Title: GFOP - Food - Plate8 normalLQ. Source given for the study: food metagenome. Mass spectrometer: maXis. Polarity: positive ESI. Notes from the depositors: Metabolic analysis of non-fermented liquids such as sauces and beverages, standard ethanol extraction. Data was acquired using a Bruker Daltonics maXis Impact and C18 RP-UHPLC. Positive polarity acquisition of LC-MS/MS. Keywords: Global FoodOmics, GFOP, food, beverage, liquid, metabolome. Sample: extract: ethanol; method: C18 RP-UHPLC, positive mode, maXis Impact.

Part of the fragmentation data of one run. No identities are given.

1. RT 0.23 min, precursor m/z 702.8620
x 80.9482; h 236
x 196.8647; h 303
x 198.8601; h 247
x 206.8934; h 848
x 208.8906; h 465
x 216.9218; h 999
x 218.9198; h 289
x 254.8230; h 665
x 256.8203; h 699
x 258.8171; h 336
x 264.8522; h 521
x 266.8492; h 513
x 382.7670; h 240
x 392.7925; h 238

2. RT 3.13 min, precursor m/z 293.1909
x 81.0723; h 59
x 84.0820; h 72
x 99.0427; h 93
x 102.0915; h 457
x 103.0960; h 69
x 123.1169; h 308
x 128.1045; h 42
x 145.0496; h 373
x 146.0536; h 62
x 193.1385; h 102
x 202.1079; h 999
x 203.1120; h 87
x 228.1234; h 56
x 284.1848; h 46

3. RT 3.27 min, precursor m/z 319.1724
x 81.0700; h 53
x 102.0916; h 87
x 120.0801; h 45
x 123.1157; h 68
x 202.1070; h 100
x 319.1716; h 999

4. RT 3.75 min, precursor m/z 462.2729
x 77.0066; h 116
x 95.0164; h 124
x 103.0220; h 101
x 119.0174; h 26
x 121.0311; h 134
x 145.0676; h 423
x 146.0703; h 37
x 147.0471; h 999
x 148.0478; h 100
x 149.0443; h 47
x 165.0573; h 68
x 189.0945; h 117
x 191.0729; h 87
x 449.2212; h 47

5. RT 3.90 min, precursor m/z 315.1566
x 145.0169; h 114
x 161.0654; h 213
x 163.0284; h 214
x 181.0380; h 199
x 183.0782; h 145
x 189.0442; h 189
x 196.0868; h 145
x 207.0537; h 371
x 233.0706; h 328
x 251.0806; h 512
x 271.1281; h 130
x 277.0972; h 345
x 293.1426; h 345
x 315.1567; h 999

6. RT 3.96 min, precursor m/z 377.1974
x 89.0597; h 345
x 133.0880; h 234
x 349.1830; h 208
x 374.1909; h 223
x 374.6862; h 493
x 375.1949; h 267
x 377.1996; h 999

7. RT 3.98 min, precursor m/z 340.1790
x 89.0605; h 392
x 133.0862; h 354
x 161.0659; h 160
x 163.0280; h 208
x 196.0844; h 151
x 207.0536; h 271
x 233.0700; h 184
x 251.0807; h 380
x 252.0836; h 149
x 277.0965; h 359
x 315.6604; h 297
x 337.6740; h 999
x 338.1724; h 369
x 340.1774; h 487

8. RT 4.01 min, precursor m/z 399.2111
x 89.0619; h 165
x 133.0865; h 160
x 207.0550; h 125
x 305.1581; h 154
x 317.1570; h 122
x 349.1824; h 217
x 361.1838; h 187
x 374.1874; h 145
x 374.6920; h 132
x 393.2111; h 289
x 396.2030; h 450
x 396.7032; h 588
x 397.2050; h 219
x 399.2115; h 999

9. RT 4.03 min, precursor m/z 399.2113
x 89.0609; h 851
x 101.0593; h 135
x 133.0869; h 999
x 134.0903; h 97
x 139.0847; h 59
x 145.0860; h 221
x 177.1146; h 268
x 189.1129; h 62
x 195.1210; h 58
x 207.0566; h 56
x 362.6926; h 72
x 396.2024; h 124
x 396.7011; h 106
x 399.2127; h 245

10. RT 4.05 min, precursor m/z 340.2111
x 58.0450; h 184
x 73.0302; h 338
x 80.0561; h 175
x 87.0462; h 69
x 89.0609; h 999
x 90.0630; h 71
x 102.0688; h 213
x 107.0709; h 43
x 124.0792; h 96
x 131.0695; h 46
x 133.0867; h 639
x 134.0880; h 50
x 146.0956; h 40
x 177.1142; h 166

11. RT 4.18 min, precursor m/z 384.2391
x 58.0461; h 71
x 73.0174; h 50
x 73.0310; h 104
x 80.0559; h 149
x 87.0455; h 176
x 89.0606; h 999
x 102.0693; h 261
x 107.0717; h 72
x 124.0809; h 255
x 131.0705; h 118
x 133.0877; h 501
x 177.1124; h 125
x 202.1076; h 71

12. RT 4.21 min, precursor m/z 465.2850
x 73.0305; h 42
x 80.0559; h 35
x 87.0460; h 117
x 89.0612; h 914
x 90.0646; h 53
x 99.0451; h 39
x 101.0613; h 161
x 102.0679; h 70
x 107.0716; h 45
x 131.0710; h 43
x 133.0872; h 999
x 134.0906; h 75
x 145.0869; h 247
x 177.1140; h 246
